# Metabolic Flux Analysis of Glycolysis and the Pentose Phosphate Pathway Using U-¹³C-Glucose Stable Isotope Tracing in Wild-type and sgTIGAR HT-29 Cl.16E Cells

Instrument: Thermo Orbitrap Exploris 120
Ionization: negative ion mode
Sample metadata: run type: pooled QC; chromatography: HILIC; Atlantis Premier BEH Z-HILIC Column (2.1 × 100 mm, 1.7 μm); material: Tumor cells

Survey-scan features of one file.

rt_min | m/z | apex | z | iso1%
4.50 | 605.979 | 4.5e4 | - | -
4.50 | 746.023 | 4.2e4 | - | -
4.50 | 847.992 | 4.1e4 | - | -
4.50 | 543.079 | 3.2e4 | - | -
4.51 | 745.060 | 2.7e5 | 1 | 22
4.51 | 933.028 | 2.3e5 | 1 | 26
4.51 | 1030.043 | 1.3e5 | - | -
4.51 | 1015.032 | 1.1e5 | - | -
4.51 | 425.998 | 1.1e5 | - | -
4.51 | 508.001 | 9.6e4 | - | -
4.51 | 524.033 | 9.4e4 | - | -
4.51 | 866.995 | 7.3e4 | - | -
4.51 | 971.996 | 7.2e4 | - | -
4.51 | 727.011 | 7.1e4 | - | -
4.51 | 891.018 | 7.1e4 | - | -
4.51 | 809.014 | 6.7e4 | - | -
4.51 | 443.140 | 6.2e4 | - | -
4.51 | 442.032 | 5.8e4 | - | -
4.51 | 827.063 | 5.5e4 | - | -
4.51 | 562.198 | 5.5e4 | - | -
4.51 | 582.017 | 4.7e4 | - | -
4.51 | 461.073 | 3.9e4 | - | -
4.51 | 973.017 | 3.7e4 | - | -
4.51 | 501.194 | 3.1e4 | - | -
4.51 | 826.982 | 3.0e4 | - | -
4.51 | 929.992 | 2.9e4 | - | -
4.52 | 948.039 | 1.9e5 | 1 | 30
4.52 | 605.015 | 1.6e5 | - | -
4.52 | 1045.053 | 1.1e5 | - | -
4.52 | 445.131 | 8.0e4 | 1 | 18
4.52 | 784.994 | 7.9e4 | - | -
4.52 | 702.992 | 7.9e4 | - | -
4.52 | 457.040 | 7.4e4 | - | -
4.52 | 882.004 | 7.0e4 | - | -
4.52 | 523.012 | 6.6e4 | - | -
4.52 | 621.049 | 5.9e4 | - | -
4.52 | 679.031 | 5.9e4 | - | -
4.52 | 645.008 | 3.8e4 | - | -
4.52 | 988.028 | 3.7e4 | - | -
4.52 | 761.033 | 3.4e4 | 1 | 57
